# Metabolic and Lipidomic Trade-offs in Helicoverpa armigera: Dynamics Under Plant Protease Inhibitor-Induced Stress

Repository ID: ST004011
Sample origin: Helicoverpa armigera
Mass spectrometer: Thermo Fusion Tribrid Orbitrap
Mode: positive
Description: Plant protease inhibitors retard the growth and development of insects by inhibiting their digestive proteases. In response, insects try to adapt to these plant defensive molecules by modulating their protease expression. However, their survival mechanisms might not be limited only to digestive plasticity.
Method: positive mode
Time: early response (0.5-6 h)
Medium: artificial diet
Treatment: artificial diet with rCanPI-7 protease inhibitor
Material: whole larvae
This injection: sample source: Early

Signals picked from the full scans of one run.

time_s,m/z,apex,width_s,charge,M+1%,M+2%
199,522.393,7.0e5,14,-,-,-
199,1056.156,6.0e5,14,2,66,-
199,328.321,4.6e5,18,-,-,-
199,344.316,3.7e5,20,-,-,-
199,523.327,3.7e5,11,-,-,-
199,556.442,3.3e5,14,-,-,-
199,783.989,2.2e5,16,-,-,-
199,1042.649,2.1e5,14,-,-,-
199,1052.647,1.7e5,16,2,144,-
199,1090.651,1.2e5,14,-,-,-
199,1033.669,1.2e5,11,1,85,-
199,436.282,1.2e5,11,-,-,-
199,419.256,1.2e5,21,-,-,-
201,480.329,3.2e5,14,-,-,-
201,512.415,2.8e5,27,-,-,-
201,480.325,2.6e5,16,-,-,-
201,1031.654,2.1e5,14,2,112,-
201,522.419,1.7e5,12,-,-,-
201,831.558,1.3e5,37,-,-,-
203,522.321,6.4e5,16,-,-,-
203,794.979,3.1e5,18,2,73,-
203,522.412,2.7e5,16,-,-,-
203,981.592,2.7e5,14,1,45,-
203,1024.141,2.5e5,12,-,-,-
203,522.307,2.4e5,11,-,-,-
203,562.309,2.2e5,29,-,-,-
203,667.514,1.6e5,29,-,-,-
203,828.974,1.5e5,16,-,-,-
203,520.306,1.5e5,12,-,-,-
203,780.981,1.2e5,7,-,-,-
203,1042.615,1.0e5,9,-,-,-
203,933.594,1.0e5,11,-,-,-
203,506.353,8.5e4,16,-,-,-
203,1010.630,7.7e4,9,-,-,-
204,1044.663,7.0e5,12,1,67,-
204,312.326,5.0e5,23,-,-,-
204,353.353,2.8e5,23,-,-,-
204,1034.630,2.3e5,14,2,115,-
204,1089.648,1.7e5,16,-,-,-
204,677.462,1.6e5,12,-,-,-
204,644.495,1.3e5,12,-,-,-
204,656.473,1.3e5,20,-,-,-
204,829.543,1.2e5,46,-,-,-
204,1019.606,1.0e5,11,-,-,-
206,1045.623,7.4e5,18,1,67,21
206,1055.654,6.0e5,16,1,66,-
206,468.390,2.7e5,20,-,-,-
206,293.248,2.1e5,23,-,-,-
206,1046.123,2.0e5,14,-,-,-
206,784.490,1.9e5,18,-,-,-
206,358.332,1.6e5,14,-,-,-
206,566.394,1.1e5,25,-,-,-
206,398.233,8.9e4,14,-,-,-
208,1003.575,9.3e4,13,-,-,-
210,344.352,2.1e5,16,1,19,-
210,870.620,1.2e5,9,-,-,-
210,826.523,9.7e4,36,-,-,-
210,845.608,8.4e4,7,-,-,-
210,850.522,7.6e4,16,-,-,-
210,628.299,6.9e4,14,-,-,-
210,388.342,6.0e4,21,-,-,-
210,852.537,5.9e4,11,-,-,-
211,444.369,7.4e5,14,1,34,-
211,331.224,6.7e5,25,1,18,-
211,346.332,2.1e5,25,-,-,-
211,449.278,1.1e5,13,-,-,-
211,354.300,8.7e4,27,-,-,-
211,614.331,8.3e4,23,-,-,-
211,448.340,6.7e4,9,-,-,-
211,629.316,5.5e4,20,-,-,-
211,294.251,4.7e4,9,-,-,-
213,455.286,1.8e5,16,-,-,-
213,786.981,9.9e4,13,-,-,-
213,347.198,9.6e4,11,-,-,-
215,954.653,4.1e5,13,1,65,-
215,1047.154,3.5e5,11,2,142,-
215,424.363,2.2e5,25,1,36,-
215,890.623,1.1e5,14,1,47,-
215,426.341,9.8e4,11,-,-,-
215,1011.631,9.3e4,11,-,-,-
215,320.288,7.9e4,18,-,-,-
215,912.605,7.7e4,14,-,-,-
215,291.232,7.4e4,23,-,-,-
215,843.618,7.2e4,11,-,-,-
215,335.185,7.2e4,16,-,-,-
215,429.367,7.0e4,18,-,-,-
215,1031.704,6.7e4,21,-,-,-
215,742.284,6.1e4,23,-,-,-
215,827.527,6.0e4,27,-,-,-
215,449.269,5.7e4,13,-,-,-
215,863.469,5.4e4,16,-,-,-
215,286.274,5.2e4,9,-,-,-
215,394.296,5.2e4,20,-,-,-
217,1044.594,2.4e5,16,1,69,-
217,1002.607,2.1e5,20,1,51,29
217,910.641,2.0e5,9,1,53,-
217,917.587,1.8e5,11,1,47,-
217,586.243,9.9e4,20,-,-,-
217,1038.125,9.6e4,7,-,-,-
217,523.322,9.0e4,16,-,-,-
217,681.316,8.6e4,21,-,-,-
217,895.605,8.6e4,11,-,-,-
217,986.574,7.6e4,11,-,-,-
217,337.274,4.5e4,25,-,-,-
217,279.159,4.3e4,27,-,-,-
219,1007.529,6.4e5,16,1,80,27
219,640.396,5.4e5,29,1,41,-
219,980.623,2.6e5,16,1,50,21
219,964.592,2.6e5,13,1,82,34
219,485.269,2.4e5,14,-,-,-
219,342.373,2.0e5,18,-,-,-
219,1037.624,1.6e5,7,-,-,-
219,1054.636,1.4e5,9,-,-,-
219,815.508,1.1e5,14,1,61,-
219,380.337,1.0e5,30,-,-,-
219,1081.148,1.0e5,9,-,-,-
219,1033.658,8.2e4,13,-,-,-
219,1037.123,7.5e4,11,-,-,-
219,564.261,6.2e4,21,-,-,-
219,504.298,6.0e4,32,-,-,-
219,341.305,5.5e4,32,-,-,-
220,991.555,1.1e6,14,1,62,24
220,986.600,6.3e5,13,1,74,18
220,351.180,6.2e5,16,1,27,-
220,462.298,2.7e5,14,-,-,-
220,517.336,1.4e5,38,-,-,-
220,381.170,1.3e5,14,-,-,-
220,602.297,1.1e5,32,-,-,-
220,1070.723,7.6e4,11,-,-,-
220,1113.610,6.7e4,25,-,-,-
222,524.272,5.0e5,34,1,24,-
222,467.279,4.5e5,18,1,28,-
222,570.353,3.8e5,16,1,35,16
222,354.337,2.9e5,23,-,-,-
222,592.261,2.3e5,34,-,-,-
222,573.391,2.0e5,36,1,51,-
222,1096.608,1.8e5,13,-,-,-
222,502.339,1.8e5,9,-,-,-
222,786.479,1.5e5,16,-,-,-
222,502.335,1.4e5,9,-,-,-
222,333.170,1.3e5,16,-,-,-
222,456.405,1.1e5,16,-,-,-
222,660.248,1.1e5,23,-,-,-
222,506.326,9.3e4,25,-,-,-
222,502.346,7.3e4,14,-,-,-
222,522.406,6.8e4,13,-,-,-
222,398.233,4.5e4,14,-,-,-
224,543.343,1.4e5,36,-,-,-
224,385.154,5.1e4,14,-,-,-
226,516.333,4.7e5,36,-,-,-
226,525.243,4.0e5,40,-,-,-
226,330.300,2.3e5,14,-,-,-
226,319.190,1.0e5,18,-,-,-
226,748.301,8.2e4,39,-,-,-
226,311.295,7.9e4,16,-,-,-
226,463.302,7.1e4,23,-,-,-
226,555.857,6.3e4,14,-,-,-
226,507.293,5.8e4,16,-,-,-
228,532.354,2.8e5,39,-,-,-
228,690.458,1.5e5,12,1,53,-
228,527.350,1.5e5,16,-,-,-
228,831.559,1.1e5,18,-,-,-
228,864.572,9.1e4,9,-,-,-
228,1016.621,9.0e4,16,1,61,-
228,994.639,8.7e4,9,1,53,-
228,372.347,8.1e4,40,-,-,-
229,324.290,1.0e6,14,1,23,3
229,842.589,3.4e5,11,1,50,21
229,346.272,1.7e5,16,1,34,-
229,343.222,9.8e4,16,-,-,-
229,506.421,5.3e4,16,-,-,-
229,601.335,5.0e4,5,-,-,-
229,809.518,4.9e4,21,-,-,-
229,539.371,4.7e4,12,-,-,-
231,532.338,4.2e5,14,1,41,9
231,830.589,5.0e4,9,-,-,-
233,452.374,1.6e5,18,1,30,-
233,695.414,1.2e5,14,1,44,-
233,363.311,8.6e4,29,-,-,-
233,703.541,7.0e4,23,-,-,-
233,432.405,6.9e4,14,-,-,-
233,299.258,5.7e4,52,-,-,-
233,583.325,5.5e4,16,-,-,-
233,411.210,5.1e4,14,-,-,-
233,600.325,4.4e4,11,-,-,-
233,321.240,4.2e4,11,-,-,-
233,810.527,4.2e4,25,-,-,-
236,504.346,8.9e4,11,-,-,-
236,462.299,6.9e4,7,-,-,-
236,599.381,4.6e4,193,-,-,-
238,658.511,2.2e5,27,-,-,-
238,336.311,6.2e4,40,-,-,-
240,368.389,8.6e4,16,-,-,-
242,1007.529,5.0e5,14,-,-,-
242,357.300,5.0e4,13,-,-,-
244,414.358,6.5e5,18,1,26,3
244,526.410,4.7e5,15,1,38,5
244,541.335,1.4e5,14,1,30,-
244,536.380,1.1e5,13,1,32,-
244,492.369,7.1e4,13,-,-,-
